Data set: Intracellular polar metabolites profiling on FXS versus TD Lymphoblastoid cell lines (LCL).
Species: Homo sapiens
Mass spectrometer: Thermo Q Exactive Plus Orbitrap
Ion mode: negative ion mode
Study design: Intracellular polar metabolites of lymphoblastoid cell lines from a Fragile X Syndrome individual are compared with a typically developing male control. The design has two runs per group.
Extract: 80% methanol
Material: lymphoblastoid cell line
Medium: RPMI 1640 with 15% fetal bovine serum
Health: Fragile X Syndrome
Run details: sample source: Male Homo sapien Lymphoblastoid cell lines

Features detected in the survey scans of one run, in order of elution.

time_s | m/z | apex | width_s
782 | 157.115 | 3.9e4 | 7
785 | 121.040 | 3.5e5 | 15
785 | 91.039 | 2.6e5 | 275
785 | 129.055 | 2.1e5 | 9
785 | 122.019 | 5.8e4 | 26
785 | 293.063 | 5.0e4 | 23
785 | 159.128 | 3.8e4 | 23
785 | 404.105 | 4.1e4 | 22
786 | 115.039 | 3.1e5 | 10
786 | 131.081 | 1.7e5 | 25
788 | 195.086 | 8.6e4 | 23
788 | 122.028 | 5.1e4 | 16
789 | 122.020 | 4.1e4 | 12
791 | 213.084 | 3.8e4 | 23
792 | 91.029 | 3.1e5 | 13
792 | 138.066 | 7.9e4 | 6
792 | 228.089 | 7.2e4 | 3
792 | 225.089 | 5.8e4 | 9
792 | 200.093 | 5.1e4 | 12
792 | 157.116 | 5.0e4 | 9
792 | 226.073 | 4.9e4 | 4
792 | 241.084 | 4.1e4 | 10
796 | 83.024 | 2.8e5 | 6
796 | 87.044 | 2.6e5 | 153
796 | 131.035 | 2.1e5 | 6
796 | 122.031 | 6.2e4 | 6
796 | 122.028 | 5.3e4 | 13
798 | 138.066 | 5.9e4 | 6
802 | 136.051 | 3.5e5 | 20
802 | 78.958 | 3.4e5 | 41
802 | 91.029 | 3.3e5 | 6
802 | 126.030 | 4.1e4 | 29
804 | 98.023 | 3.7e5 | 51
804 | 131.035 | 3.1e5 | 6
804 | 214.073 | 9.1e4 | 25
804 | 200.094 | 7.4e4 | 12
804 | 178.061 | 6.2e4 | 18
804 | 200.057 | 5.8e4 | 19
804 | 159.030 | 5.4e4 | 12
804 | 165.077 | 5.2e4 | 34
804 | 177.041 | 5.0e4 | 10
804 | 147.030 | 4.9e4 | 15
804 | 196.062 | 4.9e4 | 19
804 | 232.084 | 4.8e4 | 4
804 | 132.019 | 4.7e4 | 13
804 | 119.060 | 4.6e4 | 19
804 | 153.030 | 4.3e4 | 23
804 | 212.094 | 4.3e4 | 16
804 | 135.019 | 4.1e4 | 12
805 | 115.039 | 3.2e5 | 18
805 | 216.934 | 5.4e4 | 32
807 | 160.062 | 5.6e4 | 16
807 | 122.019 | 5.0e4 | 13
807 | 135.067 | 4.4e4 | 18
807 | 164.082 | 4.3e4 | 29
807 | 154.061 | 4.2e4 | 19
807 | 84.019 | 4.1e4 | 25
808 | 122.031 | 5.7e4 | 7
809 | 138.066 | 9.9e4 | 7
811 | 131.035 | 3.5e5 | 10
811 | 91.029 | 3.2e5 | 4
811 | 94.003 | 8.2e4 | 15
811 | 96.055 | 6.1e4 | 12
811 | 122.027 | 5.7e4 | 9
811 | 174.066 | 5.0e4 | 20
811 | 204.088 | 4.9e4 | 15
811 | 211.073 | 4.8e4 | 7
811 | 98.035 | 4.6e4 | 18
811 | 158.035 | 4.2e4 | 6
811 | 162.030 | 4.2e4 | 23
811 | 203.057 | 3.9e4 | 12
811 | 142.040 | 3.8e4 | 18
814 | 73.028 | 3.2e5 | 10
814 | 71.012 | 1.5e5 | 127
815 | 91.039 | 2.6e5 | 41
815 | 112.936 | 1.6e5 | 13
817 | 90.970 | 2.6e5 | 110
817 | 122.028 | 5.2e4 | 16
817 | 93.000 | 3.9e4 | 55
817 | 144.065 | 3.8e4 | 147
817 | 213.149 | 3.8e4 | 85
818 | 122.019 | 5.0e4 | 10
820 | 115.039 | 3.0e5 | 13
820 | 91.029 | 2.3e5 | 7
823 | 84.008 | 4.1e5 | 6
826 | 74.992 | 2.7e5 | 66
827 | 196.903 | 6.2e4 | 124
828 | 192.919 | 4.0e4 | 117
830 | 122.019 | 5.0e4 | 10
830 | 144.066 | 3.8e4 | 134
831 | 131.035 | 4.0e5 | 6
831 | 117.927 | 3.6e5 | 39
831 | 115.039 | 3.0e5 | 13
831 | 121.051 | 2.8e5 | 7
831 | 101.059 | 2.8e5 | 22
831 | 129.055 | 2.4e5 | 67
831 | 157.051 | 2.4e5 | 6
831 | 101.023 | 2.1e5 | 169
831 | 147.067 | 1.7e5 | 7
831 | 189.077 | 1.7e5 | 6
831 | 173.046 | 1.1e5 | 7
831 | 150.030 | 1.0e5 | 7
831 | 138.066 | 1.0e5 | 22
831 | 190.073 | 8.0e4 | 7
831 | 188.057 | 7.7e4 | 6
831 | 214.073 | 7.5e4 | 6
831 | 160.062 | 7.2e4 | 6
831 | 120.019 | 6.8e4 | 9
831 | 133.059 | 5.6e4 | 7
831 | 176.046 | 5.5e4 | 9
831 | 205.073 | 5.2e4 | 7
831 | 183.067 | 5.1e4 | 7
831 | 132.019 | 5.1e4 | 7
831 | 151.062 | 5.0e4 | 7
831 | 213.089 | 4.9e4 | 6
831 | 162.078 | 4.8e4 | 6
831 | 203.093 | 4.7e4 | 7
831 | 135.067 | 4.7e4 | 6
831 | 177.041 | 4.7e4 | 6
831 | 126.018 | 4.6e4 | 45
831 | 149.035 | 4.6e4 | 6
831 | 147.030 | 4.6e4 | 6
831 | 153.030 | 4.4e4 | 7
831 | 203.057 | 4.3e4 | 6
831 | 217.073 | 4.1e4 | 6
831 | 213.078 | 4.1e4 | 7
831 | 154.061 | 4.1e4 | 9
831 | 162.030 | 3.9e4 | 7
831 | 180.077 | 3.9e4 | 6
831 | 230.068 | 3.8e4 | 4
833 | 122.028 | 4.9e4 | 10
833 | 151.039 | 4.5e4 | 295
833 | 96.055 | 4.3e4 | 25
834 | 272.884 | 1.1e5 | 139
834 | 157.116 | 3.9e4 | 12
837 | 122.031 | 6.1e4 | 12
837 | 183.138 | 4.5e4 | 86
837 | 122.028 | 4.4e4 | 16
839 | 78.958 | 2.9e5 | 26
840 | 91.029 | 3.9e5 | 15
840 | 225.089 | 6.2e4 | 4
840 | 159.030 | 5.6e4 | 9
840 | 183.067 | 5.3e4 | 26
840 | 226.073 | 4.9e4 | 3
840 | 126.030 | 4.9e4 | 10
840 | 159.127 | 3.9e4 | 42
840 | 119.060 | 3.9e4 | 16
842 | 197.118 | 4.0e4 | 177
843 | 115.039 | 3.0e5 | 12
845 | 98.023 | 3.9e5 | 47
845 | 92.024 | 3.7e5 | 29
845 | 107.024 | 2.8e5 | 16
845 | 90.970 | 2.4e5 | 26
845 | 75.007 | 2.4e5 | 60
845 | 99.019 | 2.3e5 | 99
845 | 93.008 | 2.0e5 | 18
845 | 94.003 | 1.4e5 | 6
845 | 184.062 | 1.2e5 | 15
845 | 138.066 | 1.2e5 | 9
845 | 152.046 | 1.2e5 | 29
845 | 135.030 | 9.1e4 | 12
845 | 178.061 | 7.7e4 | 15
845 | 174.078 | 7.6e4 | 15
845 | 205.073 | 7.1e4 | 16
845 | 147.030 | 6.9e4 | 13
845 | 200.094 | 6.8e4 | 25
845 | 137.046 | 6.7e4 | 23
845 | 161.082 | 6.7e4 | 23
845 | 146.054 | 6.7e4 | 16
845 | 200.057 | 6.4e4 | 12
845 | 199.062 | 6.3e4 | 10
845 | 158.035 | 6.2e4 | 7
845 | 213.089 | 6.1e4 | 23
845 | 135.019 | 6.1e4 | 10
845 | 176.057 | 5.9e4 | 7
845 | 154.061 | 5.6e4 | 12
845 | 104.024 | 5.4e4 | 9
845 | 115.014 | 5.1e4 | 12
845 | 213.078 | 4.9e4 | 13
845 | 211.073 | 4.8e4 | 12
845 | 164.082 | 4.8e4 | 22
845 | 196.062 | 4.5e4 | 9
845 | 162.030 | 4.5e4 | 22
845 | 199.073 | 4.3e4 | 10
845 | 149.054 | 4.1e4 | 10
845 | 97.003 | 4.0e4 | 13
845 | 141.030 | 3.9e4 | 34
846 | 136.039 | 4.5e4 | 102
846 | 146.060 | 3.7e4 | 80
850 | 72.992 | 4.6e4 | 18
850 | 152.926 | 3.8e4 | 31
858 | 98.023 | 3.8e5 | 22
858 | 73.028 | 3.3e5 | 6
858 | 138.066 | 7.6e4 | 6
858 | 132.983 | 5.2e4 | 181
858 | 165.040 | 5.0e4 | 41
858 | 122.028 | 5.0e4 | 6
858 | 93.000 | 5.0e4 | 41
858 | 122.019 | 4.9e4 | 15
858 | 200.057 | 4.8e4 | 12
858 | 104.024 | 4.6e4 | 6
858 | 115.014 | 4.5e4 | 10
858 | 154.061 | 4.3e4 | 10
859 | 131.035 | 2.5e5 | 7
864 | 138.066 | 8.4e4 | 12
864 | 157.116 | 4.3e4 | 7
865 | 129.055 | 2.4e5 | 88
868 | 122.020 | 4.0e4 | 19
869 | 78.958 | 2.5e5 | 6
872 | 185.111 | 3.7e4 | 7
874 | 71.012 | 1.6e5 | 16
874 | 203.093 | 4.2e4 | 6
875 | 73.028 | 3.1e5 | 18
875 | 146.965 | 2.6e5 | 26
875 | 131.035 | 2.3e5 | 9
875 | 147.030 | 4.3e4 | 7
875 | 161.082 | 3.8e4 | 10
875 | 151.062 | 3.7e4 | 9
877 | 90.970 | 2.6e5 | 39
877 | 84.019 | 5.4e4 | 10
877 | 159.030 | 4.2e4 | 6
877 | 177.041 | 3.8e4 | 7
878 | 91.039 | 2.6e5 | 39
878 | 75.007 | 2.2e5 | 42
878 | 143.034 | 4.7e4 | 48
880 | 114.933 | 2.1e5 | 91
880 | 122.019 | 4.4e4 | 10
881 | 131.035 | 3.9e5 | 6
881 | 78.958 | 2.5e5 | 16
881 | 165.077 | 5.8e4 | 28
881 | 196.062 | 5.7e4 | 19
881 | 243.100 | 5.4e4 | 7
881 | 191.093 | 5.3e4 | 28
881 | 137.046 | 4.8e4 | 18
881 | 158.035 | 4.6e4 | 12
881 | 217.073 | 4.2e4 | 13
883 | 91.029 | 3.0e5 | 18
883 | 122.028 | 4.0e4 | 7
883 | 124.028 | 3.8e4 | 15
884 | 105.988 | 2.0e5 | 37
884 | 122.019 | 5.2e4 | 9
887 | 216.853 | 8.1e4 | 129
887 | 118.932 | 4.3e4 | 67
888 | 122.028 | 3.8e4 | 7
890 | 73.028 | 3.1e5 | 13
890 | 161.893 | 4.1e4 | 18
891 | 136.891 | 2.1e5 | 159
891 | 176.057 | 4.5e4 | 13
893 | 78.958 | 2.3e5 | 9
894 | 152.045 | 1.5e5 | 12
894 | 94.003 | 1.4e5 | 9
894 | 138.066 | 1.2e5 | 12
894 | 135.030 | 1.0e5 | 12
894 | 98.035 | 8.5e4 | 10
894 | 137.046 | 8.3e4 | 10
894 | 104.024 | 6.8e4 | 7
894 | 76.003 | 5.4e4 | 9
894 | 155.045 | 5.0e4 | 10
894 | 123.030 | 4.6e4 | 9
894 | 149.054 | 4.1e4 | 10
896 | 91.029 | 4.1e5 | 22
896 | 131.035 | 4.0e5 | 15
896 | 172.062 | 1.4e5 | 13
896 | 166.061 | 1.1e5 | 15
896 | 158.046 | 9.1e4 | 12
896 | 178.061 | 8.7e4 | 15
896 | 193.072 | 7.4e4 | 12
896 | 160.062 | 7.3e4 | 12
896 | 225.089 | 6.6e4 | 6
896 | 210.078 | 6.3e4 | 7
896 | 161.082 | 6.3e4 | 12
896 | 162.078 | 5.6e4 | 13
896 | 132.019 | 5.6e4 | 32
896 | 205.073 | 5.6e4 | 19
896 | 200.057 | 5.2e4 | 13
896 | 126.030 | 5.2e4 | 28
896 | 203.093 | 5.2e4 | 9
896 | 151.061 | 5.2e4 | 13
896 | 203.057 | 5.2e4 | 16
896 | 158.035 | 5.1e4 | 12
896 | 147.030 | 4.8e4 | 13
896 | 135.067 | 4.8e4 | 13
896 | 146.054 | 4.7e4 | 13
896 | 172.051 | 4.7e4 | 9
896 | 196.062 | 4.7e4 | 6
896 | 185.046 | 4.6e4 | 6
896 | 119.060 | 4.6e4 | 15
896 | 199.062 | 4.5e4 | 12
896 | 72.992 | 4.5e4 | 19
896 | 169.051 | 4.3e4 | 12
896 | 149.035 | 4.2e4 | 6
896 | 89.013 | 4.1e4 | 6
896 | 158.071 | 4.1e4 | 10
896 | 211.073 | 4.0e4 | 7
896 | 217.073 | 3.8e4 | 10
896 | 94.040 | 3.7e4 | 10
896 | 156.056 | 3.7e4 | 20
897 | 146.965 | 3.5e5 | 20
897 | 94.992 | 3.3e5 | 129
897 | 213.089 | 6.7e4 | 7
897 | 174.066 | 5.7e4 | 48
897 | 204.089 | 5.5e4 | 29
900 | 132.899 | 3.9e4 | 72
900 | 143.034 | 3.8e4 | 12
903 | 84.989 | 4.1e4 | 26
904 | 115.039 | 3.2e5 | 29
904 | 87.044 | 2.6e5 | 6
904 | 78.958 | 2.3e5 | 19
904 | 75.007 | 2.1e5 | 6
904 | 71.012 | 1.5e5 | 67
909 | 94.003 | 1.2e5 | 12
909 | 84.019 | 7.3e4 | 12
909 | 176.057 | 6.9e4 | 9
909 | 146.054 | 6.4e4 | 10
909 | 154.061 | 6.3e4 | 7
909 | 200.057 | 6.3e4 | 10
909 | 218.068 | 5.7e4 | 9
909 | 162.030 | 4.9e4 | 12
909 | 76.003 | 4.0e4 | 12
910 | 131.035 | 4.0e5 | 10
910 | 98.023 | 4.0e5 | 9
910 | 93.008 | 2.1e5 | 10
910 | 138.066 | 1.3e5 | 10
910 | 166.061 | 1.2e5 | 10
910 | 216.089 | 9.7e4 | 16
910 | 190.073 | 9.2e4 | 12
910 | 160.062 | 8.7e4 | 12
910 | 108.055 | 8.1e4 | 26
910 | 158.046 | 8.0e4 | 12
910 | 98.035 | 6.6e4 | 13
910 | 176.046 | 6.5e4 | 32
910 | 117.020 | 6.2e4 | 7
910 | 159.030 | 6.1e4 | 10
910 | 213.089 | 6.0e4 | 12
910 | 204.088 | 5.9e4 | 15
910 | 174.078 | 5.9e4 | 12
910 | 135.067 | 5.8e4 | 10
910 | 174.066 | 5.7e4 | 12
910 | 161.082 | 5.7e4 | 9
910 | 212.094 | 5.5e4 | 9
910 | 149.035 | 5.5e4 | 7
910 | 162.078 | 5.3e4 | 13
910 | 164.082 | 5.2e4 | 12
910 | 203.093 | 5.1e4 | 10
910 | 203.057 | 5.1e4 | 10
910 | 155.045 | 5.1e4 | 10
910 | 119.060 | 4.7e4 | 20
910 | 217.073 | 4.6e4 | 9
910 | 169.051 | 4.6e4 | 9
910 | 219.088 | 4.3e4 | 7
910 | 156.056 | 4.2e4 | 10
910 | 120.044 | 4.0e4 | 48
910 | 176.082 | 3.9e4 | 7
910 | 104.024 | 3.9e4 | 13
910 | 148.061 | 3.9e4 | 26
910 | 123.030 | 3.8e4 | 10
910 | 168.041 | 3.7e4 | 12
910 | 199.073 | 3.7e4 | 10
912 | 137.046 | 7.3e4 | 15
912 | 126.030 | 4.5e4 | 16
912 | 153.030 | 4.4e4 | 38
912 | 142.040 | 3.9e4 | 10
912 | 141.066 | 3.8e4 | 20
916 | 135.894 | 8.3e4 | 146
916 | 122.028 | 3.9e4 | 15
918 | 136.050 | 2.6e5 | 9
918 | 159.030 | 4.5e4 | 6
921 | 87.044 | 2.6e5 | 38
921 | 122.019 | 4.5e4 | 34
922 | 90.970 | 2.9e5 | 23
922 | 118.008 | 4.3e4 | 67
922 | 148.961 | 4.0e4 | 53
923 | 157.116 | 4.9e4 | 13
925 | 78.958 | 2.2e5 | 12
926 | 91.039 | 3.0e5 | 48
928 | 91.029 | 3.7e5 | 19
928 | 115.039 | 3.4e5 | 35
928 | 161.913 | 2.1e5 | 108
928 | 138.066 | 1.0e5 | 13
928 | 191.093 | 5.6e4 | 31
928 | 217.073 | 4.1e4 | 12
928 | 211.073 | 3.7e4 | 13
932 | 196.062 | 6.7e4 | 10
932 | 84.019 | 6.1e4 | 9
932 | 123.030 | 4.2e4 | 12
934 | 90.970 | 2.7e5 | 25
934 | 159.030 | 5.8e4 | 39
935 | 94.992 | 4.1e5 | 19
935 | 228.089 | 7.2e4 | 7
935 | 94.040 | 4.8e4 | 29
935 | 218.068 | 3.9e4 | 7
938 | 153.055 | 4.7e4 | 10
940 | 122.019 | 4.0e4 | 39
940 | 135.067 | 3.9e4 | 19
942 | 91.029 | 3.7e5 | 9
942 | 78.958 | 2.0e5 | 31
942 | 138.066 | 9.8e4 | 19
942 | 141.029 | 5.1e4 | 23
942 | 143.034 | 4.8e4 | 39
942 | 172.976 | 4.4e4 | 171
